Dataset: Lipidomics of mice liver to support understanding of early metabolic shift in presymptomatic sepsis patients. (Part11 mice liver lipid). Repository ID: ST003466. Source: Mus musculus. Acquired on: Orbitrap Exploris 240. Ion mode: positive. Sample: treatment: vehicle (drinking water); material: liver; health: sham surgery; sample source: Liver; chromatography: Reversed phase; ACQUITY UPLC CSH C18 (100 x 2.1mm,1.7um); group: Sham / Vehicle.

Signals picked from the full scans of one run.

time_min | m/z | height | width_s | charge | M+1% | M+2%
14.36 | 735.733 | 6.0e5 | 3 | 1 | 62 | -
14.36 | 738.597 | 5.7e5 | 4 | 1 | 57 | -
14.36 | 732.581 | 4.9e5 | 4 | 1 | 42 | -
14.36 | 694.598 | 4.3e5 | 3 | 1 | 69 | 26
14.36 | 870.695 | 3.4e5 | 5 | 1 | 69 | -
14.36 | 750.662 | 2.7e5 | 5 | - | - | -
14.36 | 950.802 | 2.7e5 | 11 | - | - | -
14.36 | 800.569 | 2.6e5 | 4 | - | - | -
14.36 | 868.555 | 2.2e5 | 3 | - | - | -
14.36 | 779.246 | 2.0e5 | 3 | - | - | -
14.36 | 629.550 | 1.9e5 | 4 | - | - | -
14.36 | 716.523 | 1.8e5 | 10 | - | - | -
14.36 | 238.099 | 1.8e5 | 33 | - | - | -
14.38 | 706.682 | 7.5e5 | 4 | - | - | -
14.38 | 772.275 | 4.4e5 | 4 | - | - | -
14.38 | 829.716 | 4.1e5 | 10 | 1 | 63 | -
14.38 | 773.274 | 3.6e5 | 4 | 1 | 71 | 40
14.38 | 806.585 | 2.7e5 | 3 | - | - | -
14.38 | 692.665 | 2.6e5 | 4 | - | - | -
14.38 | 755.588 | 2.5e5 | 3 | - | - | -
14.38 | 720.875 | 2.1e5 | 3 | - | - | -
14.38 | 368.425 | 2.0e5 | 18 | - | - | -
14.38 | 527.435 | 1.8e5 | 14 | - | - | -
14.38 | 350.254 | 1.8e5 | 16 | - | - | -
14.39 | 1292.217 | 1.9e6 | 3 | 1 | 99 | 43
14.39 | 1271.253 | 5.5e5 | 8 | - | - | -
14.39 | 774.560 | 2.5e5 | 7 | - | - | -
14.39 | 643.484 | 2.2e5 | 4 | - | - | -
14.39 | 780.568 | 1.9e5 | 6 | - | - | -
14.40 | 660.569 | 1.6e6 | 4 | 1 | 46 | 15
14.40 | 681.688 | 1.0e6 | 4 | 1 | 52 | -
14.40 | 812.697 | 6.2e5 | 4 | 1 | 54 | 21
14.40 | 892.243 | 4.0e5 | 3 | 1 | 68 | 58
14.40 | 680.667 | 2.9e5 | 3 | - | - | -
14.40 | 667.671 | 2.9e5 | 4 | - | - | -
14.40 | 668.675 | 2.3e5 | 3 | - | - | -
14.40 | 692.619 | 2.2e5 | 3 | 1 | 47 | -
14.41 | 934.344 | 1.3e6 | 3 | 1 | 85 | 75
14.41 | 834.679 | 5.6e5 | 5 | 1 | 51 | 29
14.42 | 1419.277 | 2.6e5 | 31 | - | - | -
14.42 | 1272.256 | 1.9e5 | 13 | - | - | -
14.43 | 1266.262 | 1.0e6 | 15 | 1 | 122 | -
14.43 | 1206.293 | 7.2e5 | 5 | 1 | 110 | 96
14.43 | 906.259 | 4.3e5 | 4 | 1 | 88 | 74
14.43 | 712.580 | 3.8e5 | 6 | 1 | 59 | -
14.43 | 1263.358 | 3.1e5 | 4 | 1 | 81 | 66
14.44 | 1056.275 | 1.2e6 | 5 | 1 | 99 | 94
14.44 | 1409.409 | 7.8e5 | 5 | - | - | -
14.44 | 1369.301 | 7.1e5 | 5 | - | - | -
14.44 | 1371.296 | 5.5e5 | 5 | - | - | -
14.44 | 1369.214 | 5.2e5 | 3 | 1 | 124 | -
14.44 | 1395.398 | 3.9e5 | 4 | - | - | -
14.44 | 565.567 | 3.8e5 | 53 | - | - | -
14.44 | 638.656 | 3.7e5 | 45 | - | - | -
14.44 | 928.762 | 3.6e5 | 7 | 1 | 66 | 43
14.44 | 1372.205 | 3.0e5 | 3 | - | - | -
14.44 | 758.222 | 2.6e5 | 19 | - | - | -
14.44 | 1370.100 | 2.5e5 | 3 | 2 | 242 | -
14.44 | 949.688 | 2.0e5 | 7 | 1 | 62 | -
14.44 | 1476.242 | 1.9e5 | 15 | 1 | 94 | -
14.45 | 1410.418 | 1.4e6 | 4 | 1 | 124 | -
14.45 | 1389.310 | 5.8e5 | 4 | 1 | 129 | -
14.45 | 1369.164 | 5.3e5 | 4 | 1 | 118 | 77
14.45 | 1369.603 | 5.0e5 | 3 | 1 | 121 | -
14.45 | 224.128 | 4.5e5 | 54 | - | - | -
14.45 | 278.893 | 3.2e5 | 45 | - | - | -
14.45 | 1334.346 | 2.4e5 | 3 | 1 | 132 | 77
14.45 | 299.062 | 1.9e5 | 4 | - | - | -
14.45 | 359.029 | 1.7e5 | 3 | - | - | -
14.46 | 933.716 | 2.5e5 | 7 | 1 | 55 | -
14.46 | 732.614 | 1.8e5 | 3 | - | - | -
14.48 | 569.434 | 3.4e5 | 9 | 1 | 33 | -
14.51 | 576.535 | 2.7e5 | 37 | - | - | -
14.53 | 592.676 | 8.4e5 | 4 | 1 | 46 | -
14.54 | 563.422 | 3.8e5 | 5 | 1 | 51 | -
14.55 | 524.459 | 1.6e6 | 7 | - | - | -
14.55 | 907.260 | 1.4e6 | 3 | 1 | 86 | 50
14.55 | 1322.322 | 5.6e5 | 9 | - | - | -
14.55 | 962.321 | 3.0e5 | 3 | 1 | 90 | 77
14.55 | 547.448 | 2.0e5 | 4 | - | - | -
14.56 | 906.259 | 1.5e6 | 4 | - | - | -
14.56 | 650.645 | 1.1e6 | 4 | 1 | 57 | -
14.56 | 525.463 | 9.2e5 | 6 | 1 | 23 | -
14.56 | 1323.323 | 7.7e5 | 7 | 1 | 106 | 76
14.56 | 672.626 | 7.7e5 | 4 | 1 | 52 | -
14.56 | 723.734 | 3.2e5 | 4 | 1 | 45 | -
14.56 | 1071.908 | 3.2e5 | 4 | 1 | 101 | -
14.56 | 656.583 | 3.0e5 | 18 | 1 | 53 | -
14.56 | 681.484 | 2.1e5 | 24 | - | - | -
14.56 | 830.698 | 2.0e5 | 6 | 1 | 48 | -
14.56 | 661.538 | 1.8e5 | 7 | - | - | -
14.57 | 213.164 | 1.0e6 | 5 | 1 | 18 | -
14.57 | 201.164 | 6.7e5 | 4 | 1 | 22 | -
14.57 | 203.086 | 3.7e5 | 5 | - | - | -
14.57 | 227.180 | 3.1e5 | 3 | - | - | -
14.57 | 810.602 | 3.0e5 | 6 | 1 | 43 | -
14.57 | 1357.317 | 2.5e5 | 14 | 1 | 122 | -
14.57 | 682.598 | 1.9e5 | 4 | 1 | 58 | -
14.58 | 202.078 | 1.7e6 | 4 | 1 | 10 | -
14.58 | 1217.403 | 6.7e5 | 3 | 1 | 93 | 56
